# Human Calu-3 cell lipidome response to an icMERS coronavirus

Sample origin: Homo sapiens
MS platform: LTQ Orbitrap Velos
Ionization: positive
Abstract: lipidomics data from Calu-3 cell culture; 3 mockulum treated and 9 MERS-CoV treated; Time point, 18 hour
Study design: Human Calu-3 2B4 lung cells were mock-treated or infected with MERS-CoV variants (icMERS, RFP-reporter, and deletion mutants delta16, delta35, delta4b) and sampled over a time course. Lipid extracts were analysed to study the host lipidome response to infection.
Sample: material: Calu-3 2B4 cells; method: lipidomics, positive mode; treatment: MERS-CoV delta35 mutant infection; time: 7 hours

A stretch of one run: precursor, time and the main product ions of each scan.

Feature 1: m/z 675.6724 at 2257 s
ms2 = [(184.0729, 9999), (185.0768, 2614), (186.0775, 1075), (338.3414, 690), (321.3131, 317), (303.3059, 243), (525.7734, 172), (553.1925, 166), (528.7752, 165), (346.8168, 164), (97.1002, 160), (274.0912, 155), (107.9836, 155), (671.2377, 152)]

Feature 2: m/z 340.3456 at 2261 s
ms2 = [(323.3493, 9999), (305.3408, 4743), (322.3496, 1671), (304.3642, 842), (303.3380, 366), (241.2969, 312), (256.3021, 282), (270.3259, 281), (242.2606, 197), (255.2565, 192), (227.2302, 192), (199.1697, 174), (214.2043, 173), (228.2024, 172)]

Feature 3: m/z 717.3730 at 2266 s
ms2 = [(699.6267, 9999), (482.2714, 4612), (700.5726, 4361), (184.0735, 4065), (217.1777, 3740), (433.3100, 3476), (219.2136, 2959), (405.3870, 2422), (632.3256, 2352), (644.5546, 2241), (659.6453, 2171), (661.4418, 2136), (657.6823, 1747), (662.3640, 1601)]

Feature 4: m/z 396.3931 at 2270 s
ms2 = [(223.0516, 9999), (241.0623, 2744), (159.0804, 1233), (205.0411, 663), (175.0151, 550), (396.3882, 503), (239.0471, 417), (143.0857, 371), (195.0564, 346), (284.3309, 260), (211.0519, 245), (303.0162, 242), (147.0202, 242), (141.0699, 238)]

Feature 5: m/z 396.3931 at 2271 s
ms2 = [(223.0171, 9999), (378.3549, 5571), (379.3962, 2060), (241.0981, 1798), (336.3753, 932), (306.3054, 831), (368.4128, 821), (159.0330, 629), (323.2865, 498), (337.3168, 491), (312.1422, 443), (224.0079, 423), (256.1550, 410), (129.9527, 398)]

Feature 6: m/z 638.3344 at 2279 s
ms2 = [(583.2485, 9999), (527.1830, 2712), (582.2451, 2632), (526.1824, 1719), (394.0932, 684), (323.7201, 659), (563.0040, 636), (428.0518, 625), (633.0173, 618), (458.2138, 588), (124.0933, 573), (333.9984, 562), (611.4769, 552), (184.0568, 539)]

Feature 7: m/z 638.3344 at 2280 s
ms2 = [(583.3657, 9999), (622.4017, 4924), (582.1583, 3181), (621.4752, 2688), (579.5991, 959), (433.2613, 680), (603.4849, 391), (597.0712, 329), (567.5742, 326), (527.3029, 319), (311.2805, 317), (397.3154, 289), (628.3737, 283), (507.6004, 267)]

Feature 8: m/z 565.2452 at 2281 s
ms2 = [(509.2485, 9999), (335.1839, 1369), (271.1650, 956), (547.4427, 726), (453.1321, 633), (279.0838, 579), (215.1082, 439), (371.0538, 334), (546.4493, 313), (241.1434, 295), (493.4888, 202), (507.1717, 184), (338.3246, 176), (424.4388, 175)]

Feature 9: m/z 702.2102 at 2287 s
ms2 = [(445.0857, 9999), (667.1003, 7348), (371.0721, 5580), (429.1465, 5546), (297.0392, 1940), (355.0821, 1857), (684.6337, 1799), (685.5051, 1603), (223.0125, 1498), (646.4329, 1112), (364.2878, 1029), (281.0313, 983), (683.6595, 856), (643.9388, 850)]

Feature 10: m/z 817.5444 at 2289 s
ms2 = [(632.3744, 9999), (576.3395, 7533), (688.4780, 1886), (505.2947, 1566), (219.1531, 750), (433.2571, 435), (630.9997, 345), (687.8171, 341), (799.6627, 270), (507.2953, 259), (479.3730, 182), (800.7349, 171), (574.9800, 134), (407.3600, 124)]

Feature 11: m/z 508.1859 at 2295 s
ms2 = [(459.1552, 9999), (237.0581, 3437), (314.3596, 1481), (453.1830, 834), (491.4541, 676), (490.5021, 497), (311.1228, 461), (489.5296, 305), (435.3969, 178), (223.0126, 159)]

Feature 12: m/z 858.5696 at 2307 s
ms2 = [(184.0732, 9999), (771.4860, 2302), (207.9979, 1786), (707.6216, 624), (551.2571, 620), (119.0046, 557), (788.0449, 557), (342.9838, 556), (838.2518, 552), (395.4096, 535), (200.9211, 526), (192.7837, 490)]

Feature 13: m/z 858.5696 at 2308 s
ms2 = [(771.5677, 9999), (673.6009, 9044), (840.5630, 3597), (659.7103, 2796), (798.8835, 2211), (841.6530, 1915), (184.0176, 1890), (799.8333, 1858), (774.1476, 1678), (739.1431, 1482), (516.5542, 1467), (534.6501, 1336), (598.5959, 1316), (773.3665, 1288)]

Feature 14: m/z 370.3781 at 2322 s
ms2 = [(195.0359, 9999), (116.9678, 1125), (329.0071, 892), (310.9966, 696), (352.3571, 622), (268.9495, 599), (300.3260, 556), (353.0430, 384), (159.0150, 275), (192.8970, 272), (128.9533, 244), (118.9838, 180), (252.9530, 136), (295.0023, 133)]

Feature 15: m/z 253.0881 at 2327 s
ms2 = [(235.1634, 9999), (210.9801, 6059), (193.0641, 4780), (236.1727, 3881), (195.0348, 3318), (59.0784, 1880), (217.2029, 1196), (196.1906, 1005), (138.1394, 883), (169.0196, 847), (123.0468, 760), (177.1628, 729), (151.0954, 670), (221.2324, 642)]

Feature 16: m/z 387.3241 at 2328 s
ms2 = [(201.0522, 9999), (369.3282, 1583), (173.0155, 792), (219.0067, 593), (202.0979, 389), (370.3311, 369), (331.1872, 264), (329.0488, 256), (327.1906, 256), (215.1504, 143), (255.1379, 137), (177.1773, 132), (313.2307, 125), (351.3470, 111)]

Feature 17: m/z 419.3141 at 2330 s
ms2 = [(275.0904, 9999), (127.0437, 7758), (293.1600, 4875), (85.0519, 2815), (148.9497, 1214), (71.0741, 945), (289.1471, 801), (261.0299, 777), (141.0432, 580), (113.0503, 460), (401.3447, 429), (307.1727, 319), (166.9500, 276), (279.1793, 188)]

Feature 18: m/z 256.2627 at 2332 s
ms2 = [(239.1674, 9999), (238.1498, 6811), (221.2149, 2258), (220.2553, 2156), (214.1210, 1637), (196.1174, 1548), (97.0634, 720), (102.0744, 709), (116.0593, 540), (112.0736, 490), (100.0906, 486), (87.9538, 448), (165.0886, 437), (123.1447, 388)]

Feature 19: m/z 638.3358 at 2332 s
ms2 = [(582.2450, 9999), (526.1837, 1809), (581.2417, 1394), (525.1805, 610), (393.0840, 414), (394.0882, 338), (128.8250, 129), (147.0720, 129), (499.2646, 125), (468.2243, 123), (206.8467, 119), (313.2287, 117), (278.1129, 108)]

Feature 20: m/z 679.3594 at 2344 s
ms2 = [(661.3881, 9999), (662.5870, 5609), (184.0747, 2404), (606.5471, 2396), (619.4807, 1941), (653.5723, 1658), (581.7520, 1613), (621.5797, 1612), (469.3502, 1607), (443.8070, 1516), (253.1906, 1423), (393.3103, 1362), (605.6180, 1264), (547.3028, 1131)]

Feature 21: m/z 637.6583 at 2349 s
ms2 = [(581.2416, 9999), (525.1783, 2313), (393.0862, 615), (337.0245, 152), (469.1155, 105)]

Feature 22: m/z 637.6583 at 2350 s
ms2 = [(581.2970, 9999), (582.2907, 2179), (326.3678, 2084), (312.3382, 447), (525.2352, 404), (619.3517, 156), (582.9630, 123), (579.7238, 120), (620.4988, 112)]

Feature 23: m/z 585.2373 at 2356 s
ms2 = [(568.2504, 9999), (211.1780, 2558), (340.0398, 2018), (567.0214, 657), (566.0460, 331), (299.3419, 208), (523.8417, 102), (525.1746, 100)]

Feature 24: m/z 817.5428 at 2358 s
ms2 = [(505.2314, 9999), (479.2152, 4851), (184.0732, 3925), (459.2476, 3322), (433.2307, 2690), (339.2885, 2458), (313.2736, 2020), (381.2386, 1981), (407.2553, 1841), (120.9656, 1433), (219.1738, 1241), (283.0192, 1159), (359.2579, 1128), (385.2721, 855)]

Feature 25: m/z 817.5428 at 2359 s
ms2 = [(505.2996, 9999), (479.2689, 6425), (688.4174, 4245), (459.2852, 3698), (632.4775, 3288), (799.5975, 2140), (744.4550, 1937), (800.6459, 1618), (433.2509, 1323), (576.3683, 1225), (381.2632, 888), (481.3258, 704), (457.2984, 661), (758.6508, 538)]

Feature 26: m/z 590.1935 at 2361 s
ms2 = [(573.4191, 9999), (572.5562, 6837), (571.7084, 2674), (505.0925, 1429), (529.4642, 1317), (530.3658, 1308), (555.4739, 1200), (309.2739, 956), (395.2024, 922), (554.5101, 899), (532.5969, 883), (544.6068, 736), (447.4781, 633), (337.2034, 481)]

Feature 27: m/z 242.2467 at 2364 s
ms2 = [(224.1473, 9999), (225.1450, 7021), (88.1051, 3874), (207.2156, 2937), (183.0630, 2376), (225.9155, 2358), (173.1562, 1944), (200.1298, 1545), (184.2166, 1427), (201.1268, 1378), (150.1337, 1051), (205.2569, 1032), (125.0958, 868), (109.0699, 771)]

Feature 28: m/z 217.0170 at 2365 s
ms2 = [(157.1076, 9999), (155.0710, 5571), (173.1416, 4985), (199.1957, 4626), (175.9587, 1897), (175.0826, 1647), (158.0244, 1291), (198.1236, 1092), (85.0473, 818), (110.9105, 611), (116.9380, 582), (145.1075, 350), (189.1207, 344), (119.0391, 339)]

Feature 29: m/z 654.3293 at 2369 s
ms2 = [(637.4297, 9999), (636.4850, 2232), (569.2039, 1405), (598.5151, 920), (567.5301, 867), (594.3211, 563), (635.5518, 506), (549.4898, 461), (428.7050, 449), (492.9966, 434), (440.2920, 372), (582.5247, 336), (435.4263, 315), (499.5641, 303)]

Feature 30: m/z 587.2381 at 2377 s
ms2 = [(140.1433, 9999), (474.4225, 6134), (489.9301, 5849), (109.1007, 4990), (128.9533, 4967), (339.9983, 4337), (209.0548, 4194), (151.1854, 4192), (192.2416, 4134), (519.5570, 4089), (447.4108, 4064), (321.2823, 3865), (443.5175, 3839), (98.9861, 3825)]
